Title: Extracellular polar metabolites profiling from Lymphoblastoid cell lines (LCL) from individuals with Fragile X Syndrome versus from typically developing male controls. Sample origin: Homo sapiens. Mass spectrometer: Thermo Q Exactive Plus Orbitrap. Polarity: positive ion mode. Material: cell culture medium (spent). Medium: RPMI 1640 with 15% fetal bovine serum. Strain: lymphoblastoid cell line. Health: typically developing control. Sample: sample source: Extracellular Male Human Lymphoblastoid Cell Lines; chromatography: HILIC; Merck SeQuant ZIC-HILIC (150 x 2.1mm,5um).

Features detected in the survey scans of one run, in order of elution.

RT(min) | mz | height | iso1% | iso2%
0.78 | 130.154 | 9.4e4 | - | -
0.78 | 114.104 | 3.8e4 | - | -
0.78 | 152.107 | 2.8e4 | - | -
0.78 | 253.923 | 2.7e4 | - | -
0.78 | 144.113 | 2.5e4 | - | -
0.81 | 234.185 | 3.0e4 | - | -
0.81 | 83.050 | 2.9e4 | - | -
0.81 | 163.123 | 2.5e4 | - | -
0.83 | 116.962 | 2.7e4 | - | -
0.83 | 902.812 | 2.5e4 | - | -
0.83 | 259.201 | 2.4e4 | - | -
0.86 | 154.053 | 3.0e4 | - | -
0.86 | 71.050 | 2.5e4 | - | -
0.88 | 124.041 | 3.6e4 | - | -
0.88 | 140.069 | 3.5e4 | - | -
0.88 | 154.123 | 3.0e4 | - | -
0.88 | 121.040 | 2.8e4 | - | -
0.88 | 425.446 | 2.7e4 | - | -
0.88 | 285.334 | 2.5e4 | - | -
0.88 | 152.118 | 2.5e4 | - | -
0.88 | 227.175 | 2.4e4 | - | -
0.88 | 312.362 | 2.1e4 | - | -
0.90 | 231.206 | 2.6e4 | - | -
0.93 | 179.118 | 2.7e4 | - | -
0.93 | 526.477 | 2.6e4 | - | -
0.95 | 340.393 | 3.7e4 | - | -
0.95 | 319.895 | 2.9e4 | - | -
0.95 | 217.104 | 2.8e4 | - | -
0.95 | 206.139 | 2.7e4 | - | -
0.95 | 88.095 | 2.7e4 | - | -
0.95 | 214.180 | 2.7e4 | - | -
0.95 | 205.086 | 2.5e4 | - | -
0.95 | 195.138 | 2.3e4 | - | -
0.95 | 185.092 | 2.3e4 | - | -
0.95 | 111.075 | 2.2e4 | - | -
1.00 | 102.103 | 3.8e4 | - | -
1.00 | 161.107 | 2.4e4 | - | -
1.00 | 131.126 | 2.2e4 | - | -
1.03 | 327.300 | 2.3e4 | - | -
1.03 | 140.069 | 2.3e4 | - | -
1.03 | 159.168 | 2.1e4 | - | -
1.03 | 391.283 | 2.0e4 | - | -
1.05 | 114.104 | 2.7e4 | - | -
1.05 | 138.128 | 2.2e4 | - | -
1.07 | 74.099 | 4.3e4 | - | -
1.07 | 160.097 | 3.1e4 | - | -
1.07 | 206.103 | 3.0e4 | - | -
1.07 | 429.278 | 2.7e4 | - | -
1.07 | 170.129 | 2.3e4 | - | -
1.07 | 163.123 | 2.1e4 | - | -
1.07 | 139.061 | 2.1e4 | - | -
1.07 | 187.108 | 2.1e4 | - | -
1.07 | 201.160 | 2.0e4 | - | -
1.07 | 105.070 | 2.0e4 | - | -
1.07 | 119.061 | 1.8e4 | - | -
1.10 | 172.146 | 2.5e4 | - | -
1.10 | 175.131 | 2.3e4 | - | -
1.12 | 88.073 | 3.5e4 | - | -
1.12 | 283.175 | 3.5e4 | - | -
1.12 | 132.149 | 3.2e4 | - | -
1.12 | 213.123 | 2.6e4 | - | -
1.12 | 198.112 | 2.6e4 | - | -
1.12 | 241.180 | 2.1e4 | - | -
1.15 | 306.181 | 2.7e4 | - | -
1.15 | 141.113 | 2.6e4 | - | -
1.17 | 195.113 | 3.3e4 | - | -
1.17 | 569.499 | 3.1e4 | - | -
1.17 | 448.362 | 2.7e4 | - | -
1.17 | 150.027 | 2.2e4 | - | -
1.20 | 209.128 | 2.6e4 | - | -
1.20 | 212.164 | 2.5e4 | - | -
1.20 | 204.124 | 2.4e4 | - | -
1.20 | 207.124 | 2.3e4 | - | -
1.20 | 168.066 | 2.3e4 | - | -
1.22 | 204.223 | 2.7e4 | - | -
1.22 | 153.113 | 2.6e4 | - | -
1.22 | 133.105 | 2.6e4 | - | -
1.24 | 168.946 | 3.3e4 | - | -
1.24 | 133.086 | 2.5e4 | - | -
1.24 | 89.073 | 2.3e4 | - | -
1.24 | 475.316 | 2.1e4 | - | -
1.24 | 154.134 | 1.8e4 | - | -
1.27 | 176.093 | 3.2e4 | - | -
1.27 | 141.051 | 3.1e4 | - | -
1.27 | 79.022 | 3.0e4 | - | -
1.27 | 155.047 | 2.9e4 | - | -
1.27 | 127.073 | 2.8e4 | - | -
1.27 | 139.061 | 2.7e4 | - | -
1.27 | 186.944 | 2.5e4 | - | -
1.29 | 238.199 | 5.3e4 | - | -
1.29 | 144.113 | 3.1e4 | - | -
1.29 | 131.081 | 3.0e4 | - | -
1.29 | 187.098 | 3.0e4 | - | -
1.29 | 218.211 | 2.6e4 | - | -
1.29 | 84.064 | 2.3e4 | - | -
1.29 | 203.121 | 2.1e4 | - | -
1.29 | 88.095 | 2.1e4 | - | -
1.32 | 124.041 | 4.4e4 | - | -
1.32 | 115.954 | 3.4e4 | - | -
1.32 | 160.152 | 2.4e4 | - | -
1.32 | 198.185 | 2.4e4 | - | -
1.32 | 174.007 | 2.2e4 | - | -
1.32 | 369.383 | 2.0e4 | - | -
1.32 | 313.285 | 2.0e4 | - | -
1.34 | 152.093 | 2.8e4 | - | -
1.34 | 148.112 | 2.5e4 | - | -
1.34 | 228.123 | 2.4e4 | - | -
1.34 | 140.143 | 2.2e4 | - | -
1.34 | 150.991 | 2.2e4 | - | -
1.34 | 126.074 | 1.8e4 | - | -
1.37 | 206.154 | 1.0e5 | - | -
1.37 | 130.155 | 3.0e4 | - | -
1.37 | 168.158 | 2.9e4 | - | -
1.37 | 82.014 | 2.6e4 | - | -
1.37 | 133.134 | 2.4e4 | - | -
1.37 | 436.342 | 2.1e4 | - | -
1.37 | 202.207 | 1.7e4 | - | -
1.39 | 92.037 | 3.7e5 | - | -
1.39 | 150.112 | 2.3e4 | - | -
1.41 | 237.196 | 3.0e5 | - | -
1.41 | 188.129 | 3.0e4 | - | -
1.41 | 240.170 | 2.6e4 | - | -
1.41 | 152.118 | 2.5e4 | - | -
1.41 | 166.123 | 2.0e4 | - | -
1.44 | 274.910 | 4.7e4 | - | -
1.44 | 425.446 | 3.2e4 | - | -
1.46 | 241.180 | 2.8e4 | - | -
1.46 | 168.138 | 2.5e4 | - | -
1.46 | 429.278 | 2.1e4 | - | -
1.46 | 164.143 | 1.9e4 | - | -
1.46 | 261.121 | 1.8e4 | - | -
1.49 | 195.138 | 3.1e4 | - | -
1.49 | 902.813 | 2.6e4 | - | -
1.49 | 185.184 | 2.3e4 | - | -
1.49 | 176.143 | 2.2e4 | - | -
1.51 | 152.107 | 2.7e4 | - | -
1.51 | 127.073 | 2.2e4 | - | -
1.54 | 124.041 | 3.4e4 | - | -
1.54 | 114.104 | 3.0e4 | - | -
1.54 | 183.088 | 2.5e4 | - | -
1.54 | 610.183 | 2.0e4 | - | -
1.56 | 216.124 | 3.1e4 | - | -
1.59 | 74.098 | 7.8e4 | - | -
1.59 | 182.190 | 5.0e4 | - | -
1.59 | 195.113 | 3.6e4 | - | -
1.59 | 86.084 | 2.9e4 | - | -
1.59 | 131.156 | 2.8e4 | - | -
1.59 | 201.160 | 2.5e4 | - | -
1.59 | 140.037 | 2.4e4 | - | -
1.59 | 180.077 | 2.2e4 | - | -
1.61 | 198.017 | 3.6e4 | - | -
1.61 | 154.061 | 2.4e4 | - | -
1.61 | 272.138 | 1.9e4 | - | -
1.63 | 92.037 | 3.7e5 | - | -
1.63 | 224.881 | 3.4e4 | - | -
1.63 | 156.102 | 3.1e4 | - | -
1.63 | 113.112 | 3.0e4 | - | -
1.63 | 120.056 | 2.9e4 | - | -
1.63 | 117.139 | 2.3e4 | - | -
1.63 | 199.108 | 2.2e4 | - | -
1.63 | 188.005 | 2.0e4 | - | -
1.66 | 215.154 | 4.6e4 | - | -
1.66 | 130.164 | 3.8e4 | - | -
1.66 | 160.983 | 3.3e4 | - | -
1.66 | 225.123 | 2.9e4 | - | -
1.66 | 169.170 | 2.9e4 | - | -
1.66 | 158.129 | 2.8e4 | - | -
1.66 | 162.907 | 2.6e4 | - | -
1.66 | 221.074 | 2.5e4 | - | -
1.66 | 186.112 | 2.5e4 | - | -
1.66 | 99.100 | 2.4e4 | - | -
1.66 | 135.092 | 2.3e4 | - | -
1.66 | 178.086 | 2.3e4 | - | -
1.68 | 551.631 | 3.9e4 | - | -
1.68 | 194.905 | 3.5e4 | - | -
1.68 | 187.098 | 3.0e4 | - | -
1.68 | 551.550 | 2.4e4 | - | -
1.68 | 175.131 | 2.2e4 | - | -
1.68 | 112.039 | 2.2e4 | - | -
1.68 | 227.175 | 2.2e4 | - | -
1.71 | 134.096 | 2.6e4 | - | -
1.71 | 209.128 | 2.5e4 | - | -
1.73 | 150.991 | 3.0e4 | - | -
1.73 | 206.067 | 2.9e4 | - | -
1.73 | 194.129 | 2.1e4 | - | -
1.76 | 360.362 | 3.5e4 | - | -
1.76 | 186.124 | 2.9e4 | - | -
1.76 | 203.183 | 2.2e4 | - | -
1.78 | 122.060 | 3.1e4 | - | -
1.78 | 204.124 | 2.5e4 | - | -
1.80 | 196.108 | 3.3e4 | - | -
1.80 | 125.090 | 2.6e4 | - | -
1.80 | 211.144 | 2.5e4 | - | -
1.80 | 218.211 | 2.3e4 | - | -
1.80 | 88.051 | 2.3e4 | - | -
1.83 | 285.200 | 3.7e4 | - | -
1.83 | 127.061 | 3.4e4 | - | -
1.83 | 168.175 | 2.8e4 | - | -
1.83 | 212.164 | 2.5e4 | - | -
1.85 | 371.351 | 2.0e5 | 21 | -
1.85 | 486.345 | 1.8e5 | 32 | -
1.85 | 388.378 | 6.1e4 | - | -
1.85 | 684.448 | 3.9e4 | - | -
1.85 | 100.040 | 3.7e4 | - | -
1.85 | 228.123 | 2.4e4 | - | -
1.85 | 210.124 | 2.4e4 | - | -
1.88 | 475.297 | 1.9e5 | 40 | -
1.88 | 492.323 | 1.7e5 | 43 | -
1.88 | 133.076 | 3.0e4 | - | -
1.88 | 214.180 | 2.8e4 | - | -
1.88 | 261.121 | 2.4e4 | - | -
1.90 | 805.452 | 5.8e4 | - | -
1.90 | 364.341 | 5.1e4 | - | -
1.90 | 251.046 | 5.0e4 | - | -
1.90 | 74.099 | 4.2e4 | - | -
1.90 | 88.079 | 3.7e4 | - | -
1.90 | 134.117 | 3.4e4 | - | -
1.92 | 408.368 | 4.3e4 | - | -
1.92 | 629.299 | 4.0e4 | - | -
1.95 | 663.453 | 2.2e5 | 51 | -
1.95 | 628.193 | 1.2e5 | 53 | -
1.95 | 702.212 | 9.3e4 | 61 | -
1.95 | 88.078 | 8.8e4 | - | -
1.95 | 680.480 | 8.3e4 | 44 | -
1.95 | 554.175 | 6.8e4 | 55 | -
1.95 | 355.069 | 6.8e4 | - | -
1.95 | 445.120 | 6.4e4 | - | -
1.95 | 776.232 | 6.4e4 | 70 | -
1.95 | 188.129 | 2.7e4 | - | -
1.97 | 309.159 | 3.0e5 | 20 | -
1.97 | 279.159 | 2.5e5 | 21 | -
1.97 | 190.050 | 2.2e5 | - | -
1.97 | 133.101 | 1.6e5 | - | -
1.97 | 371.101 | 1.4e5 | 28 | -
1.97 | 167.034 | 1.1e5 | - | -
1.97 | 420.331 | 9.8e4 | - | -
1.97 | 226.180 | 9.5e4 | - | -
1.97 | 352.041 | 8.8e4 | - | -
1.97 | 556.344 | 7.2e4 | - | -
1.97 | 71.086 | 6.6e4 | - | -
1.97 | 448.363 | 5.5e4 | - | -
1.97 | 463.130 | 5.2e4 | - | -
1.97 | 113.133 | 4.5e4 | - | -
1.97 | 490.316 | 4.0e4 | - | -
1.97 | 851.249 | 3.5e4 | - | -
1.97 | 531.407 | 3.0e4 | - | -
2.00 | 484.190 | 3.9e5 | 33 | -
2.00 | 585.270 | 3.8e5 | 33 | -
2.00 | 529.248 | 3.4e5 | 30 | -
2.00 | 431.384 | 2.5e5 | 33 | -
2.00 | 399.250 | 1.2e5 | - | -
2.00 | 684.202 | 1.1e5 | 55 | 45
2.00 | 223.063 | 9.8e4 | - | -
2.00 | 297.083 | 9.5e4 | - | -
2.00 | 409.179 | 9.2e4 | - | -
2.00 | 544.326 | 7.2e4 | - | -
2.00 | 337.200 | 7.1e4 | - | -
2.00 | 121.029 | 6.0e4 | - | -
2.00 | 670.272 | 4.9e4 | - | -
2.00 | 211.180 | 4.9e4 | - | -
2.00 | 536.165 | 4.6e4 | - | -
2.00 | 611.184 | 4.2e4 | - | -
2.00 | 314.269 | 3.8e4 | - | -
2.02 | 760.584 | 4.1e5 | 49 | 14
2.02 | 449.348 | 3.5e5 | 25 | -
2.02 | 810.599 | 3.1e5 | 52 | -
2.02 | 505.411 | 2.0e5 | - | -
2.02 | 782.568 | 1.8e5 | 52 | -
2.02 | 808.584 | 1.7e5 | 54 | -
2.02 | 348.201 | 1.4e5 | - | -
2.02 | 546.342 | 1.4e5 | 35 | -
2.02 | 299.139 | 1.3e5 | - | -
2.02 | 786.600 | 1.2e5 | 47 | -
2.02 | 784.583 | 1.0e5 | 57 | -
2.02 | 836.615 | 9.6e4 | 44 | -
2.02 | 584.262 | 9.6e4 | - | -
2.02 | 532.290 | 8.4e4 | - | -
2.02 | 806.568 | 8.3e4 | - | -
2.02 | 834.599 | 8.1e4 | - | -
2.02 | 526.410 | 8.1e4 | - | -
2.02 | 340.284 | 7.7e4 | - | -
2.02 | 295.226 | 7.4e4 | - | -
2.02 | 547.218 | 6.7e4 | - | -
2.02 | 610.183 | 6.4e4 | - | -
2.02 | 560.321 | 6.2e4 | - | -
2.02 | 209.154 | 6.1e4 | - | -
2.02 | 838.628 | 4.9e4 | - | -
2.02 | 244.190 | 4.5e4 | - | -
2.02 | 147.080 | 4.5e4 | - | -
2.02 | 452.336 | 4.2e4 | - | -
2.02 | 124.041 | 3.9e4 | - | -
2.02 | 512.415 | 3.4e4 | - | -
2.05 | 287.149 | 3.6e5 | - | -
2.05 | 332.070 | 2.5e5 | - | -
2.05 | 788.615 | 1.5e5 | 49 | -
2.05 | 562.337 | 1.1e5 | 40 | -
2.05 | 758.568 | 9.7e4 | 55 | -
2.05 | 448.328 | 9.2e4 | - | -
2.05 | 460.269 | 8.6e4 | - | -
2.05 | 732.553 | 7.9e4 | - | -
2.05 | 105.070 | 7.2e4 | - | -
2.05 | 279.232 | 6.8e4 | - | -
2.05 | 358.295 | 6.8e4 | - | -
2.05 | 388.342 | 6.8e4 | - | -
2.05 | 382.294 | 6.2e4 | - | -
2.05 | 297.242 | 5.8e4 | - | -
2.05 | 356.279 | 5.1e4 | - | -
2.05 | 384.310 | 4.9e4 | - | -
2.05 | 388.211 | 4.2e4 | - | -
2.05 | 434.312 | 3.9e4 | - | -
2.05 | 107.086 | 3.6e4 | - | -
2.07 | 149.060 | 3.3e5 | - | -
2.07 | 432.238 | 2.0e5 | - | -
2.07 | 387.180 | 1.4e5 | - | -
2.07 | 171.138 | 1.3e5 | - | -
2.07 | 360.180 | 1.2e5 | - | -
2.07 | 466.299 | 8.7e4 | - | -
2.07 | 369.351 | 8.6e4 | - | -
2.07 | 109.101 | 7.8e4 | - | -
2.07 | 256.263 | 7.4e4 | - | -
2.07 | 400.305 | 5.5e4 | - | -
2.07 | 381.147 | 5.5e4 | - | -
2.07 | 135.117 | 4.5e4 | - | -
2.07 | 734.567 | 4.3e4 | - | -
2.07 | 353.195 | 4.1e4 | - | -
2.09 | 228.232 | 1.4e5 | - | -
2.09 | 360.310 | 1.1e5 | - | -
2.09 | 81.070 | 5.5e4 | - | -
2.09 | 195.138 | 5.4e4 | - | -
2.09 | 442.337 | 4.5e4 | - | -
2.09 | 404.206 | 3.8e4 | - | -
2.09 | 125.096 | 3.7e4 | - | -
2.12 | 703.574 | 3.8e5 | 42 | -
2.12 | 701.558 | 1.9e5 | 40 | -
2.12 | 485.266 | 5.9e4 | - | -
2.12 | 186.185 | 5.1e4 | - | -
2.12 | 398.290 | 3.9e4 | - | -
2.12 | 374.326 | 3.3e4 | - | -
2.12 | 88.073 | 3.1e4 | - | -
2.14 | 520.508 | 2.3e5 | 38 | -
2.14 | 459.250 | 2.3e5 | 31 | -
2.14 | 183.078 | 2.2e5 | - | -
2.14 | 576.155 | 2.2e5 | - | -
2.14 | 98.985 | 2.0e5 | - | -
2.14 | 437.266 | 1.7e5 | 40 | -
2.14 | 163.075 | 1.3e5 | - | -
2.14 | 172.169 | 1.2e5 | - | -
2.14 | 315.133 | 1.1e5 | - | -
2.14 | 339.289 | 1.1e5 | - | -
2.14 | 518.493 | 1.0e5 | - | -
2.14 | 300.217 | 8.6e4 | - | -
2.14 | 376.305 | 7.9e4 | - | -
2.14 | 101.060 | 7.8e4 | - | -
2.14 | 476.276 | 6.9e4 | - | -
2.14 | 483.250 | 5.6e4 | - | -
2.14 | 606.343 | 5.2e4 | - | -
2.14 | 211.133 | 4.9e4 | - | -
2.14 | 211.169 | 4.6e4 | - | -
2.14 | 175.148 | 4.0e4 | - | -
2.17 | 419.255 | 3.1e5 | 27 | -
2.17 | 174.131 | 2.7e5 | - | -
2.17 | 332.279 | 2.4e5 | - | -
2.17 | 467.136 | 2.0e5 | - | -
2.17 | 284.206 | 1.8e5 | - | -
2.17 | 192.138 | 1.2e5 | - | -
2.17 | 313.273 | 1.1e5 | - | -
2.17 | 309.227 | 1.1e5 | - | -
2.17 | 139.135 | 9.5e4 | - | -
2.17 | 273.253 | 9.0e4 | - | -
2.17 | 95.086 | 8.7e4 | - | -
2.17 | 155.010 | 7.7e4 | - | -
2.17 | 140.011 | 7.3e4 | - | -
2.17 | 155.047 | 7.3e4 | - | -
2.17 | 97.065 | 7.1e4 | - | -
2.17 | 193.159 | 6.7e4 | - | -
2.17 | 421.271 | 6.7e4 | - | -
2.17 | 121.101 | 6.6e4 | - | -
2.17 | 456.308 | 6.3e4 | - | -
2.17 | 263.149 | 6.1e4 | - | -
2.17 | 71.469 | 5.4e4 | - | -
2.17 | 461.266 | 5.1e4 | - | -
2.19 | 393.239 | 3.3e5 | 26 | -
2.19 | 550.386 | 2.9e5 | 35 | -
2.19 | 219.122 | 1.9e5 | - | -
2.19 | 482.293 | 1.9e5 | - | -
2.19 | 572.371 | 1.5e5 | - | -
2.19 | 391.224 | 1.2e5 | - | -
2.19 | 552.402 | 1.2e5 | - | -
2.19 | 454.292 | 1.1e5 | - | -
2.19 | 103.076 | 8.6e4 | - | -
2.19 | 538.422 | 8.3e4 | - | -
2.19 | 451.320 | 8.2e4 | - | -
2.19 | 214.180 | 6.0e4 | - | -
2.19 | 494.360 | 5.7e4 | - | -
2.19 | 185.201 | 5.4e4 | - | -
2.19 | 356.264 | 5.3e4 | - | -
2.19 | 566.454 | 5.3e4 | - | -
2.19 | 114.055 | 5.0e4 | - | -
2.21 | 464.282 | 3.9e5 | 39 | -
2.21 | 500.304 | 2.2e5 | - | -
